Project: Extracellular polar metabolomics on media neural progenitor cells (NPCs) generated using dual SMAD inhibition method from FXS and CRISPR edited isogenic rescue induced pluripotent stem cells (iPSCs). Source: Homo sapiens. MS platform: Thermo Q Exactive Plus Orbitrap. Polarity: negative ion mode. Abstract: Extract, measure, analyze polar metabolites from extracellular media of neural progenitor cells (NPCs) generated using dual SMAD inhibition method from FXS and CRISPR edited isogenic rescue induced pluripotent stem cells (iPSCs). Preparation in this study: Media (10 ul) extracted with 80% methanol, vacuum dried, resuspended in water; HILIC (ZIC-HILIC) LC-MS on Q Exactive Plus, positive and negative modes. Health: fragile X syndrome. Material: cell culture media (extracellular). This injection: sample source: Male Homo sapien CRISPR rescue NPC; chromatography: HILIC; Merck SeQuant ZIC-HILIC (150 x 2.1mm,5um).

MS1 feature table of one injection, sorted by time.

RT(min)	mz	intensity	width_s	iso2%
2.91	135.030	5.5e5	38	-
2.91	144.056	5.4e5	9	-
2.91	187.062	5.4e5	7	-
2.91	149.046	5.3e5	7	-
2.91	138.066	5.3e5	9	-
2.91	172.062	5.3e5	19	-
2.91	134.041	5.2e5	16	-
2.91	146.071	5.0e5	9	-
2.91	146.035	4.8e5	9	-
2.91	173.046	4.7e5	19	-
2.91	160.051	4.1e5	9	-
2.91	108.055	4.1e5	10	-
2.91	111.055	4.0e5	9	-
2.91	94.003	3.7e5	7	-
2.91	135.066	3.6e5	7	-
2.91	96.055	3.6e5	26	-
2.91	133.040	3.6e5	17	-
2.91	97.039	3.5e5	9	-
2.91	158.046	3.4e5	11	-
2.91	116.024	3.4e5	17	-
2.91	96.008	3.3e5	20	-
2.91	161.082	3.3e5	10	-
2.91	134.071	3.3e5	9	-
2.91	152.045	3.2e5	9	-
2.91	162.077	3.1e5	7	-
2.91	212.093	3.0e5	7	-
2.91	164.082	2.9e5	26	-
2.91	133.059	2.8e5	9	-
2.91	120.019	2.8e5	9	-
2.91	166.061	2.8e5	7	-
2.91	146.054	2.7e5	6	-
2.91	132.019	2.6e5	6	-
2.91	203.093	2.4e5	17	-
2.91	204.088	2.3e5	41	-
2.91	158.071	2.3e5	21	-
2.91	98.035	2.2e5	9	-
2.91	115.050	2.2e5	9	-
2.91	151.061	2.1e5	6	-
2.91	100.998	2.1e5	6	-
2.91	199.073	2.0e5	7	-
2.91	211.073	2.0e5	37	-
2.91	147.030	2.0e5	4	-
2.91	153.029	1.9e5	31	-
2.91	95.060	1.8e5	31	-
2.91	149.035	1.8e5	16	-
2.91	158.035	1.8e5	6	-
2.91	205.072	1.8e5	17	-
2.91	140.045	1.7e5	4	-
2.91	178.061	1.7e5	20	-
2.91	115.014	1.7e5	6	-
2.91	134.062	1.7e5	7	-
2.91	169.051	1.7e5	18	-
2.91	155.035	1.6e5	9	-
2.91	185.046	1.6e5	16	-
2.91	194.939	1.5e5	34	-
2.91	79.029	1.5e5	7	-
2.91	180.077	1.5e5	21	-
2.91	170.045	1.5e5	14	-
2.91	126.018	1.5e5	30	-
2.91	218.068	1.5e5	19	-
2.91	178.072	1.4e5	6	-
2.91	125.071	1.3e5	11	-
2.91	165.040	1.3e5	21	-
2.91	212.057	1.3e5	9	-
2.91	294.085	1.2e5	23	-
2.91	93.044	1.2e5	27	-
2.91	117.045	1.2e5	14	-
2.91	177.041	1.2e5	24	-
2.91	172.051	1.2e5	6	-
2.91	299.087	1.2e5	9	-
2.91	187.098	1.2e5	6	-
2.91	155.045	1.1e5	6	-
2.91	208.061	9.9e4	19	-
2.91	220.083	9.6e4	3	-
2.91	197.082	9.6e4	6	-
2.91	96.983	9.4e4	19	-
2.91	165.055	8.8e4	14	-
2.91	268.095	8.5e4	6	-
2.93	98.948	7.3e5	9	-
2.93	100.945	2.4e5	7	-
2.93	162.030	1.8e5	19	-
2.93	166.017	1.8e5	23	-
2.93	175.080	1.0e5	21	-
2.96	134.096	1.6e5	11	-
2.96	117.927	1.4e5	20	-
2.96	134.056	1.2e5	9	-
2.96	161.036	7.4e4	10	-
2.98	190.054	1.3e5	11	-
3.00	134.042	4.4e5	9	-
3.00	199.108	1.6e5	37	-
3.00	138.018	1.5e5	21	-
3.00	207.066	1.3e5	19	-
3.00	156.066	1.2e5	20	-
3.00	195.077	1.1e5	11	-
3.00	102.026	9.2e4	7	-
3.00	296.027	8.0e4	17	-
3.00	136.046	7.7e4	7	-
3.00	205.050	7.6e4	7	-
3.03	134.041	5.5e5	26	-
3.03	97.065	1.5e5	14	-
